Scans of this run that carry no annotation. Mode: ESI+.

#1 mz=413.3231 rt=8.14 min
Peak,m/z,intensidade
1,86.097,0.04
2,95.094,0.04
3,97.104,0.03
4,98.984,0.03
5,109.099,0.05
6,130.088,0.04
7,196.903,0.03
8,203.164,0.03
9,213.098,0.03
10,225.228,0.03
11,253.134,0.04
12,264.063,0.03
13,267.070,0.03
14,299.259,0.11
15,300.263,0.04
16,360.853,0.06
17,410.473,0.03
18,413.322,1.00

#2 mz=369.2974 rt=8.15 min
Peak,m/z,intensidade
1,125.033,0.06
2,173.133,0.05
3,233.096,0.06
4,241.286,0.06
5,266.992,0.07
6,282.283,0.06
7,297.218,0.05
8,298.000,0.08
9,299.188,0.07
10,301.090,0.06
11,317.201,0.08
12,318.201,0.06
13,323.233,0.06
14,324.318,0.07
15,327.226,0.22
16,327.259,0.09
17,345.241,0.12
18,369.297,1.00

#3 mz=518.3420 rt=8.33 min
Peak,m/z,intensidade
1,107.964,0.09
2,109.099,0.09
3,117.087,0.10
4,127.084,0.09
5,140.070,0.11
6,205.050,0.09
7,252.050,0.10
8,331.167,0.09
9,369.278,0.09
10,373.227,0.09
11,503.358,0.09
12,513.366,0.09
13,515.258,0.09
14,515.352,0.11
15,515.391,0.28
16,515.499,0.10
17,516.387,0.26
18,518.339,1.00

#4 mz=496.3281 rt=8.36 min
Peak,m/z,intensidade
1,130.086,0.08
2,145.119,0.08
3,158.963,0.09
4,219.209,0.07
5,282.891,0.07
6,301.214,0.07
7,333.179,0.09
8,357.140,0.07
9,359.250,0.07
10,375.197,0.12
11,387.251,0.07
12,389.194,0.08
13,400.280,0.09
14,441.217,0.12
15,452.279,0.08
16,493.208,0.08
17,494.574,0.09
18,496.326,1.00

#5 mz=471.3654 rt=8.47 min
Peak,m/z,intensidade
1,95.085,0.05
2,123.122,0.06
3,140.068,0.05
4,191.080,0.05
5,195.099,0.05
6,195.135,0.04
7,211.094,0.04
8,235.879,0.05
9,251.047,0.04
10,263.121,0.05
11,340.218,0.05
12,357.147,0.04
13,361.224,0.05
14,363.167,0.08
15,429.247,0.04
16,469.163,0.04
17,469.326,0.06
18,471.364,1.00

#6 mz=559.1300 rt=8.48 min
Peak,m/z,intensidade
1,80.950,0.06
2,95.087,0.06
3,150.982,0.07
4,179.050,0.06
5,184.901,0.05
6,225.043,0.11
7,245.111,0.06
8,252.891,0.07
9,267.999,0.05
10,285.009,0.10
11,289.170,0.06
12,299.069,0.05
13,301.212,0.25
14,357.063,0.13
15,358.064,0.06
16,496.796,0.08
17,557.423,0.07
18,559.129,1.00

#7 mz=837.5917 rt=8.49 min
Peak,m/z,intensidade
1,86.100,0.03
2,229.113,0.03
3,231.070,0.03
4,285.242,0.04
5,342.149,0.03
6,456.150,0.04
7,457.153,0.03
8,467.974,0.03
9,475.158,0.03
10,476.250,0.03
11,519.263,0.03
12,537.486,0.13
13,538.495,0.03
14,539.497,0.03
15,576.197,0.03
16,767.480,0.04
17,831.503,0.03
18,837.590,1.00

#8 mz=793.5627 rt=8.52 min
Peak,m/z,intensidade
1,175.129,0.02
2,176.997,0.02
3,198.971,0.02
4,248.090,0.01
5,258.815,0.02
6,295.186,0.02
7,407.323,0.01
8,439.972,0.01
9,445.930,0.02
10,452.947,0.02
11,495.438,0.02
12,551.499,0.02
13,592.608,0.02
14,698.937,0.02
15,739.446,0.03
16,790.464,0.01
17,790.604,0.02
18,793.563,1.00

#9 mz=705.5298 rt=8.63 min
Peak,m/z,intensidade
1,89.064,0.02
2,109.100,0.02
3,131.017,0.02
4,191.080,0.02
5,234.157,0.02
6,298.108,0.02
7,303.255,0.02
8,305.252,0.02
9,315.231,0.02
10,315.304,0.02
11,345.214,0.02
12,349.241,0.02
13,351.259,0.03
14,371.258,0.02
15,381.270,0.02
16,381.319,0.02
17,537.502,0.02
18,705.530,1.00

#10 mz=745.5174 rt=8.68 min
Peak,m/z,intensidade
1,97.101,0.05
2,109.123,0.04
3,116.084,0.04
4,137.138,0.04
5,177.000,0.08
6,179.217,0.04
7,195.009,1.00
8,196.016,0.07
9,197.014,0.04
10,219.071,0.03
11,429.248,0.04
12,438.802,0.03
13,551.516,0.21
14,552.516,0.13
15,573.496,0.06
16,574.532,0.04
17,737.514,0.04
18,745.519,0.15

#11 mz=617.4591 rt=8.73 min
Peak,m/z,intensidade
1,96.053,0.02
2,102.065,0.02
3,133.087,0.02
4,204.089,0.02
5,244.841,0.02
6,288.000,0.02
7,289.940,0.02
8,337.094,0.02
9,339.250,0.02
10,351.972,0.02
11,358.930,0.02
12,455.981,0.02
13,475.994,0.02
14,540.004,0.04
15,540.110,0.02
16,558.014,0.02
17,615.399,0.02
18,617.460,1.00

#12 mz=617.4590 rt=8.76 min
Peak,m/z,intensidade
1,102.054,0.10
2,129.107,0.11
3,186.964,0.09
4,194.071,0.09
5,216.923,0.14
6,257.139,0.09
7,257.876,0.09
8,287.946,0.10
9,308.074,0.09
10,310.998,0.09
11,311.956,0.09
12,336.926,0.12
13,417.216,0.10
14,540.006,0.10
15,551.167,0.10
16,558.008,0.09
17,559.336,0.10
18,617.457,1.00

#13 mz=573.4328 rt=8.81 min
Peak,m/z,intensidade
1,139.004,0.06
2,164.925,0.07
3,242.947,0.06
4,264.203,0.06
5,274.785,0.05
6,290.888,0.06
7,301.231,0.06
8,317.202,0.05
9,318.123,0.06
10,319.267,0.06
11,322.885,0.05
12,327.226,0.09
13,346.861,0.05
14,363.247,0.06
15,527.146,0.07
16,554.012,0.06
17,570.536,0.06
18,573.432,1.00

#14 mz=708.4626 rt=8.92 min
Peak,m/z,intensidade
1,131.091,0.08
2,133.082,0.08
3,144.082,0.08
4,145.098,0.07
5,146.091,0.13
6,157.126,0.10
7,184.074,0.08
8,195.002,0.08
9,299.256,0.09
10,391.319,0.07
11,416.275,0.07
12,433.972,0.07
13,509.326,0.07
14,510.358,0.08
15,537.487,0.34
16,538.483,0.13
17,705.815,0.07
18,708.463,1.00

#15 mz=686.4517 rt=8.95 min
Peak,m/z,intensidade
1,117.089,0.11
2,166.125,0.07
3,174.032,0.07
4,175.129,0.10
5,184.889,0.10
6,222.162,0.07
7,307.181,0.08
8,327.189,0.08
9,376.761,0.08
10,381.301,0.07
11,383.287,0.08
12,470.313,0.08
13,495.445,0.08
14,526.850,0.08
15,594.081,0.08
16,619.430,0.08
17,671.467,0.08
18,686.447,1.00

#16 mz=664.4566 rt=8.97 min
Peak,m/z,intensidade
1,104.997,0.09
2,108.088,0.09
3,173.105,0.08
4,222.148,0.07
5,234.091,0.07
6,321.877,0.08
7,327.240,0.07
8,334.190,0.08
9,337.042,0.07
10,357.241,0.10
11,381.301,0.07
12,487.335,0.07
13,590.562,0.08
14,603.311,0.07
15,612.418,0.07
16,639.749,0.07
17,662.775,0.08
18,664.454,1.00

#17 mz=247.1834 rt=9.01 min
Peak,m/z,intensidade
1,100.082,0.09
2,107.069,0.13
3,109.105,0.12
4,120.092,0.10
5,124.095,1.00
6,125.098,0.08
7,132.064,0.08
8,133.087,0.10
9,148.095,0.28
10,149.050,0.08
11,150.115,0.10
12,153.076,0.09
13,154.082,0.10
14,160.081,0.07
15,165.125,0.12
16,174.133,0.08
17,189.101,0.08
18,231.044,0.09

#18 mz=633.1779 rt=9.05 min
Peak,m/z,intensidade
1,52.927,0.08
2,173.112,0.09
3,195.009,0.11
4,226.049,0.08
5,241.173,0.07
6,287.016,0.09
7,299.064,0.07
8,299.105,0.07
9,300.067,0.09
10,301.070,0.08
11,329.255,0.28
12,330.265,0.09
13,357.079,0.09
14,572.663,0.08
15,599.448,0.08
16,631.458,0.08
17,631.492,0.11
18,633.176,1.00

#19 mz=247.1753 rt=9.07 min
Peak,m/z,intensidade
1,87.106,0.10
2,95.932,0.13
3,100.975,0.13
4,106.089,0.11
5,107.062,0.11
6,124.092,1.00
7,125.097,0.13
8,140.059,0.10
9,148.091,0.30
10,150.068,0.11
11,151.090,0.10
12,165.117,0.28
13,172.105,0.10
14,177.140,0.13
15,178.169,0.12
16,192.162,0.10
17,193.095,0.12
18,245.216,0.11

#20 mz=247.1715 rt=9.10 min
Peak,m/z,intensidade
1,85.043,0.10
2,107.061,0.16
3,107.076,0.09
4,109.102,0.09
5,124.089,1.00
6,125.073,0.10
7,125.094,0.12
8,125.144,0.09
9,148.090,0.40
10,149.098,0.10
11,161.106,0.12
12,165.117,0.12
13,172.121,0.10
14,182.053,0.09
15,189.119,0.10
16,191.029,0.09
17,210.132,0.10
18,231.145,0.09

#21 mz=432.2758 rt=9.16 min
Peak,m/z,intensidade
1,111.074,0.40
2,119.078,0.98
3,120.083,0.42
4,121.094,0.42
5,131.078,0.35
6,133.093,0.39
7,143.080,0.82
8,145.091,0.68
9,147.071,0.69
10,157.091,0.48
11,159.108,0.65
12,168.082,0.31
13,169.090,0.82
14,171.109,0.36
15,183.107,1.00
16,185.126,0.32
17,209.121,0.39
18,249.151,0.33

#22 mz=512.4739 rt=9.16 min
Peak,m/z,intensidade
1,91.047,0.13
2,102.088,0.10
3,117.006,0.10
4,228.223,0.17
5,230.232,0.11
6,256.210,0.10
7,256.250,1.00
8,257.252,0.17
9,258.259,0.12
10,274.256,0.22
11,281.260,0.12
12,283.249,0.88
13,284.252,0.24
14,311.279,0.17
15,327.216,0.22
16,509.423,0.10
17,510.807,0.16
18,512.474,0.72

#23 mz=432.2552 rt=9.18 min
Peak,m/z,intensidade
1,105.058,0.77
2,107.073,0.51
3,119.072,1.00
4,133.087,0.66
5,143.070,0.41
6,145.088,0.59
7,147.065,0.76
8,156.076,0.42
9,157.085,0.52
10,159.101,0.51
11,169.085,0.41
12,171.097,0.40
13,183.097,0.74
14,185.111,0.47
15,197.110,0.44
16,207.094,0.39
17,209.111,0.48
18,213.106,0.43

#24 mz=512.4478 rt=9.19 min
Peak,m/z,intensidade
1,80.938,0.08
2,88.067,0.15
3,129.072,0.07
4,184.870,0.09
5,207.996,0.08
6,228.205,0.16
7,256.237,1.00
8,257.242,0.25
9,265.067,0.08
10,274.245,0.09
11,283.234,0.96
12,284.237,0.09
13,311.261,0.21
14,328.186,0.08
15,340.126,0.08
16,352.086,0.09
17,407.151,0.08
18,512.448,0.50

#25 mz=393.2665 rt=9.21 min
Peak,m/z,intensidade
1,49.020,0.06
2,91.049,0.07
3,148.897,0.06
4,149.012,1.00
5,150.015,0.08
6,164.068,0.07
7,183.099,0.08
8,184.866,0.08
9,193.123,0.07
10,228.975,0.06
11,246.033,0.07
12,268.079,0.07
13,281.147,0.15
14,295.074,0.07
15,335.114,0.07
16,347.248,0.07
17,391.164,0.06
18,393.267,0.48

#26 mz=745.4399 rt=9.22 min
Peak,m/z,intensidade
1,87.039,0.04
2,102.062,0.03
3,123.105,0.05
4,151.078,0.03
5,151.132,0.04
6,176.982,0.04
7,177.094,0.04
8,194.988,1.00
9,195.991,0.05
10,381.220,0.03
11,447.259,0.05
12,466.271,0.04
13,512.970,0.03
14,551.455,0.13
15,552.462,0.06
16,554.319,0.03
17,574.442,0.05
18,745.434,0.15

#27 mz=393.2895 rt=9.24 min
Peak,m/z,intensidade
1,90.975,0.05
2,96.090,0.05
3,105.065,0.05
4,121.027,0.12
5,147.065,0.05
6,149.021,1.00
7,149.088,0.04
8,150.025,0.14
9,175.058,0.04
10,225.047,0.04
11,228.219,0.04
12,257.095,0.05
13,257.274,0.05
14,287.202,0.04
15,303.218,0.05
16,349.230,0.05
17,391.270,0.07
18,393.287,0.18

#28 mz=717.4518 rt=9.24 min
Peak,m/z,intensidade
1,87.062,0.05
2,176.988,0.08
3,194.999,1.00
4,196.003,0.10
5,247.162,0.08
6,359.899,0.04
7,381.200,0.04
8,438.275,0.06
9,499.271,0.04
10,523.461,0.27
11,523.527,0.06
12,524.464,0.06
13,524.564,0.05
14,545.445,0.04
15,563.451,0.04
16,567.027,0.04
17,690.441,0.04
18,717.453,0.14

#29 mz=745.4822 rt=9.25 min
Peak,m/z,intensidade
1,84.087,0.05
2,95.083,0.04
3,103.070,0.05
4,124.074,0.05
5,137.137,0.05
6,169.066,0.04
7,194.998,1.00
8,195.098,0.04
9,196.002,0.08
10,247.822,0.04
11,416.262,0.04
12,438.276,0.05
13,448.966,0.05
14,453.768,0.05
15,551.491,0.30
16,552.504,0.08
17,573.477,0.06
18,745.487,0.14

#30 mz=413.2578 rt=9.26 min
Peak,m/z,intensidade
1,93.069,0.11
2,95.082,0.13
3,166.094,0.10
4,172.984,0.10
5,186.111,0.10
6,189.012,0.22
7,190.061,0.11
8,193.099,0.13
9,299.197,0.11
10,299.251,0.30
11,301.136,1.00
12,302.133,0.24
13,371.333,0.11
14,396.214,0.14
15,410.466,0.27
16,411.299,0.14
17,411.474,0.13
18,413.257,0.44

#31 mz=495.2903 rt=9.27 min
Peak,m/z,intensidade
1,54.058,0.07
2,119.083,0.06
3,121.096,0.06
4,157.098,0.07
5,172.046,0.07
6,184.885,0.06
7,185.943,0.06
8,223.107,0.06
9,240.905,0.06
10,282.178,0.07
11,299.259,0.06
12,309.126,0.08
13,309.213,0.07
14,393.035,0.07
15,439.410,0.07
16,492.302,0.07
17,493.326,0.07
18,495.291,1.00

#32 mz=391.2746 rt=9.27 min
Peak,m/z,intensidade
1,74.064,0.07
2,109.104,0.09
3,131.086,0.07
4,149.020,1.00
5,149.054,0.07
6,154.817,0.09
7,159.085,0.07
8,163.106,0.09
9,168.031,0.09
10,177.123,0.07
11,184.885,0.14
12,185.079,0.08
13,193.093,0.07
14,253.190,0.09
15,279.146,0.17
16,336.088,0.08
17,348.253,0.07
18,389.249,0.18

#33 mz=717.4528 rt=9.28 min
Peak,m/z,intensidade
1,109.101,0.06
2,124.085,0.05
3,157.121,0.04
4,183.102,0.04
5,186.124,0.04
6,187.774,0.05
7,194.999,1.00
8,196.004,0.09
9,287.179,0.04
10,351.218,0.04
11,417.257,0.04
12,475.233,0.04
13,523.464,0.17
14,524.467,0.12
15,545.443,0.05
16,546.439,0.07
17,585.698,0.04
18,717.458,0.16

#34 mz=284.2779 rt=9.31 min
Peak,m/z,intensidade
1,79.061,0.08
2,82.067,0.06
3,83.084,0.06
4,84.074,0.06
5,92.051,0.07
6,97.093,0.08
7,98.092,0.08
8,102.083,0.06
9,103.050,0.07
10,109.095,0.10
11,110.029,0.07
12,139.104,0.10
13,144.097,0.06
14,195.171,0.08
15,224.217,0.07
16,266.271,0.18
17,267.270,0.08
18,284.277,1.00

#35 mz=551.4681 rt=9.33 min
Peak,m/z,intensidade
1,95.078,0.55
2,136.052,0.38
3,143.137,0.39
4,144.071,0.42
5,156.084,0.39
6,162.988,0.31
7,170.050,0.32
8,172.141,0.50
9,224.224,0.34
10,225.211,0.33
11,236.234,0.31
12,245.112,0.33
13,294.932,0.34
14,320.846,0.35
15,331.158,0.42
16,335.801,0.34
17,494.377,0.33
18,551.476,1.00

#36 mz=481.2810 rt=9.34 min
Peak,m/z,intensidade
1,90.976,0.07
2,97.102,0.05
3,140.072,0.07
4,145.071,0.06
5,148.985,0.06
6,155.012,0.07
7,173.109,0.06
8,179.102,0.07
9,184.886,0.13
10,219.069,0.07
11,222.911,0.06
12,240.914,0.05
13,246.962,0.06
14,313.011,0.06
15,369.115,0.06
16,443.297,0.07
17,443.517,0.07
18,481.279,1.00

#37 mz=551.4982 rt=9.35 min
Peak,m/z,intensidade
1,101.085,0.26
2,109.102,0.70
3,138.138,0.29
4,139.109,0.30
5,140.072,0.26
6,152.056,0.27
7,161.031,0.27
8,197.236,0.31
9,208.901,0.30
10,231.057,0.26
11,283.174,0.29
12,326.199,0.28
13,335.826,0.25
14,339.168,0.26
15,394.140,0.26
16,481.084,0.27
17,548.496,0.31
18,551.499,1.00

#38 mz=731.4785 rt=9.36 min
Peak,m/z,intensidade
1,81.053,0.07
2,90.963,0.06
3,133.084,0.11
4,175.139,0.10
5,184.120,0.07
6,184.885,0.06
7,195.003,1.00
8,196.005,0.10
9,233.172,0.09
10,247.828,0.06
11,342.213,0.11
12,380.247,0.07
13,396.924,0.09
14,467.825,0.07
15,537.485,0.24
16,555.904,0.06
17,559.461,0.11
18,731.470,0.28

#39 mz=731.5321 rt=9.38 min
Peak,m/z,intensidade
1,108.095,0.10
2,116.091,0.08
3,153.115,0.16
4,177.009,0.09
5,181.794,0.08
6,195.017,1.00
7,196.022,0.14
8,393.240,0.08
9,438.309,0.08
10,464.787,0.08
11,487.359,0.08
12,525.504,0.08
13,537.526,0.20
14,538.537,0.11
15,554.912,0.08
16,559.508,0.09
17,658.040,0.08
18,731.532,0.19

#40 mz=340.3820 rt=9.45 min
Peak,m/z,intensidade
1,80.954,0.04
2,88.082,0.05
3,111.089,0.05
4,114.067,0.04
5,130.137,0.05
6,135.142,0.04
7,144.149,0.04
8,145.109,0.04
9,147.089,0.04
10,163.089,0.05
11,186.904,0.05
12,249.095,0.04
13,252.315,0.04
14,260.743,0.04
15,273.200,0.05
16,284.308,0.04
17,338.372,0.06
18,340.381,1.00

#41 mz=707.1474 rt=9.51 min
Peak,m/z,intensidade
1,108.083,0.11
2,184.888,0.09
3,194.998,0.20
4,225.049,0.09
5,301.054,0.12
6,357.058,0.12
7,361.010,0.09
8,372.094,0.09
9,409.245,0.13
10,431.072,0.09
11,510.439,0.09
12,519.351,0.09
13,537.473,0.09
14,562.011,0.09
15,661.749,0.09
16,670.422,0.09
17,679.444,0.09
18,707.150,1.00

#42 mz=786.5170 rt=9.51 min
Peak,m/z,intensidade
1,146.089,0.27
2,157.116,0.26
3,175.129,0.45
4,186.115,0.23
5,247.820,0.21
6,351.219,0.16
7,380.240,0.20
8,380.739,0.23
9,438.269,0.16
10,468.796,0.15
11,474.293,0.17
12,505.315,0.16
13,554.353,0.17
14,612.377,0.18
15,613.401,0.16
16,670.924,0.16
17,783.529,0.17
18,786.512,1.00

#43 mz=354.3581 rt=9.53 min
Peak,m/z,intensidade
1,82.943,0.04
2,88.072,0.07
3,97.046,0.03
4,102.094,0.05
5,111.072,0.03
6,116.102,0.07
7,116.943,0.03
8,158.156,0.03
9,159.160,0.03
10,184.882,0.03
11,200.183,0.04
12,204.052,0.03
13,284.284,0.38
14,285.287,0.19
15,309.169,0.04
16,339.211,0.03
17,352.326,0.04
18,354.359,1.00

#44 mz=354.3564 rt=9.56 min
Peak,m/z,intensidade
1,88.071,0.10
2,97.098,0.11
3,102.039,0.07
4,102.084,0.08
5,111.074,0.08
6,123.083,0.07
7,126.054,0.10
8,130.117,0.06
9,153.000,0.08
10,194.988,0.07
11,198.061,0.07
12,230.127,0.12
13,284.281,0.62
14,285.284,0.13
15,324.314,0.07
16,334.227,0.09
17,339.216,0.11
18,354.357,1.00

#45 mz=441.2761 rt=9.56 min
Peak,m/z,intensidade
1,95.079,0.14
2,99.074,0.19
3,123.112,0.15
4,147.112,0.15
5,161.831,0.14
6,184.021,0.14
7,203.053,0.13
8,214.253,0.14
9,242.283,0.18
10,256.225,0.15
11,269.075,0.14
12,270.329,0.14
13,315.140,0.21
14,403.346,0.13
15,438.480,1.00
16,439.319,0.15
17,439.491,0.16
18,441.277,0.54

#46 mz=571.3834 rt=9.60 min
Peak,m/z,intensidade
1,157.007,0.10
2,162.981,0.12
3,178.884,0.11
4,184.866,0.11
5,202.881,0.12
6,215.107,0.10
7,219.974,0.10
8,234.953,0.10
9,284.256,0.10
10,293.189,0.12
11,301.063,0.10
12,343.134,0.11
13,531.187,0.11
14,559.454,0.11
15,560.282,0.11
16,569.240,0.11
17,569.370,0.12
18,571.381,1.00

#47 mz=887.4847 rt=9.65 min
Peak,m/z,intensidade
1,117.083,0.07
2,342.198,0.08
3,375.227,0.06
4,421.227,0.08
5,429.247,0.07
6,438.240,0.08
7,453.252,0.07
8,523.416,0.12
9,583.342,0.06
10,584.337,0.06
11,628.339,0.07
12,645.286,0.16
13,671.401,0.07
14,737.065,0.06
15,831.446,0.06
16,841.467,0.06
17,885.876,0.06
18,887.484,1.00

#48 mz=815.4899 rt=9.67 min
Peak,m/z,intensidade
1,102.058,0.10
2,108.073,0.10
3,115.065,0.09
4,124.070,0.18
5,161.084,0.10
6,175.091,0.10
7,188.094,0.09
8,196.117,0.10
9,199.104,0.09
10,238.802,0.10
11,252.114,0.10
12,435.244,0.10
13,516.812,0.16
14,541.658,0.10
15,551.651,0.11
16,700.413,0.10
17,746.936,0.10
18,815.486,1.00

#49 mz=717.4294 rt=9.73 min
Peak,m/z,intensidade
1,97.058,0.12
2,194.993,1.00
3,247.158,0.08
4,380.230,0.12
5,380.724,0.11
6,381.278,0.09
7,402.235,0.10
8,409.747,0.09
9,435.936,0.14
10,438.270,0.10
11,446.764,0.13
12,496.301,0.10
13,496.812,0.12
14,523.442,0.08
15,524.459,0.16
16,554.347,0.09
17,621.380,0.09
18,717.440,0.09

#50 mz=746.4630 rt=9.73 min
Peak,m/z,intensidade
1,80.049,0.11
2,117.082,0.15
3,124.077,0.10
4,157.104,0.10
5,194.993,1.00
6,351.210,0.11
7,371.216,0.12
8,380.723,0.11
9,389.230,0.11
10,496.308,0.12
11,505.304,0.11
12,525.324,0.13
13,551.471,0.32
14,552.477,0.23
15,554.826,0.11
16,742.953,0.12
17,744.447,0.13
18,746.455,0.35

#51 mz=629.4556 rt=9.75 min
Peak,m/z,intensidade
1,109.072,0.08
2,124.076,0.10
3,174.024,0.08
4,229.130,0.08
5,351.200,0.13
6,371.211,0.11
7,389.223,0.10
8,409.236,0.10
9,415.918,0.07
10,437.260,0.08
11,438.266,0.07
12,447.274,0.07
13,467.280,0.07
14,467.773,0.08
15,505.290,0.10
16,554.347,0.09
17,583.371,0.08
18,629.456,1.00

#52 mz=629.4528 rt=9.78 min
Peak,m/z,intensidade
1,98.910,0.14
2,109.067,0.19
3,117.082,0.12
4,157.091,0.14
5,173.090,0.13
6,273.168,0.12
7,293.001,0.11
8,304.119,0.13
9,380.213,0.20
10,429.243,0.16
11,474.282,0.12
12,496.245,0.12
13,496.796,0.13
14,525.823,0.19
15,567.332,0.12
16,583.354,0.17
17,626.403,0.14
18,629.455,1.00

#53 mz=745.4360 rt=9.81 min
Peak,m/z,intensidade
1,131.079,0.16
2,134.082,0.11
3,162.995,0.11
4,194.988,1.00
5,273.163,0.15
6,291.196,0.11
7,348.860,0.11
8,380.208,0.12
9,409.228,0.12
10,525.302,0.24
11,525.815,0.12
12,551.452,0.15
13,591.439,0.13
14,737.429,0.11
15,742.928,0.16
16,743.190,0.22
17,743.460,0.12
18,743.700,0.22

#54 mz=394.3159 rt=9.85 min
Peak,m/z,intensidade
1,94.056,0.01
2,106.056,0.01
3,133.079,0.01
4,134.086,0.18
5,135.090,0.02
6,282.198,0.01
7,322.228,0.05
8,323.234,0.03
9,324.238,0.02
10,355.221,0.01
11,394.316,1.00

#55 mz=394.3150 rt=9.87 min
Peak,m/z,intensidade
1,134.085,0.25
2,135.088,0.03
3,206.097,0.01
4,322.227,0.05
5,323.230,0.04
6,324.241,0.01
7,355.227,0.01
8,379.289,0.01
9,394.315,1.00

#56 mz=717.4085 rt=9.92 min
Peak,m/z,intensidade
1,109.067,0.10
2,117.081,0.15
3,176.976,0.14
4,177.093,0.14
5,194.989,1.00
6,233.158,0.12
7,254.885,0.11
8,287.818,0.10
9,380.211,0.12
10,380.716,0.10
11,460.259,0.10
12,523.428,0.11
13,543.296,0.10
14,547.331,0.11
15,554.333,0.16
16,583.339,0.10
17,613.369,0.13
18,717.408,0.21

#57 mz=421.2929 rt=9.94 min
Peak,m/z,intensidade
1,80.942,0.08
2,87.048,0.09
3,95.079,0.08
4,97.059,0.09
5,135.069,0.09
6,136.059,0.08
7,180.095,0.08
8,181.153,0.09
9,215.131,0.10
10,222.901,0.08
11,286.176,0.11
12,309.176,0.15
13,321.123,0.09
14,365.233,0.41
15,366.236,0.16
16,406.276,0.09
17,419.296,0.12
18,421.294,1.00

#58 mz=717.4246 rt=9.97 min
Peak,m/z,intensidade
1,102.059,0.10
2,117.085,0.13
3,175.122,0.10
4,175.994,0.09
5,178.954,0.10
6,194.993,1.00
7,284.794,0.12
8,331.195,0.12
9,403.241,0.12
10,430.921,0.11
11,469.299,0.13
12,489.321,0.12
13,496.301,0.10
14,523.442,0.29
15,547.309,0.14
16,563.346,0.09
17,583.372,0.12
18,717.425,0.16

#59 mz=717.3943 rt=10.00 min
Peak,m/z,intensidade
1,117.079,0.10
2,133.072,0.17
3,194.983,1.00
4,208.117,0.11
5,233.148,0.09
6,259.140,0.08
7,351.186,0.09
8,396.217,0.09
9,402.719,0.12
10,446.750,0.08
11,467.261,0.11
12,474.278,0.08
13,487.284,0.10
14,487.767,0.08
15,494.003,0.09
16,523.418,0.31
17,524.425,0.11
18,545.394,0.09

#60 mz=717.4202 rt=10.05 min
Peak,m/z,intensidade
1,117.083,0.19
2,166.078,0.22
3,194.991,1.00
4,255.137,0.17
5,293.182,0.14
6,341.205,0.14
7,352.205,0.14
8,377.203,0.17
9,430.926,0.29
10,447.268,0.24
11,467.296,0.14
12,496.298,0.18
13,524.435,0.16
14,548.389,0.16
15,554.332,0.19
16,612.390,0.17
17,670.910,0.23
18,679.410,0.14

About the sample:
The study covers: Staphylococcus aureus, Staphylococcus haemolyticus, Acinetobacter pittii, Pantoea conspicua
Acquired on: maXis
Preparation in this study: 50% MeOH extraction of bacterial isolates; C18 reversed-phase UHPLC, Bruker maXis Impact QTOF, positive mode LC-MS/MS, 5 uL injection.
Study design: Bacterial isolates from the International Space Station were extracted with 50% methanol and profiled by C18 LC-MS/MS in positive mode. The study pairs metabolomic data with metagenomes of each isolate. Runs include isolate samples, solvent and resuspension buffer blanks.
Method: C18 reversed phase, positive mode, maXis Impact
Material: bacterial isolate extract
Extract: 50% methanol
Project: Metabolome vs Metagenome Project
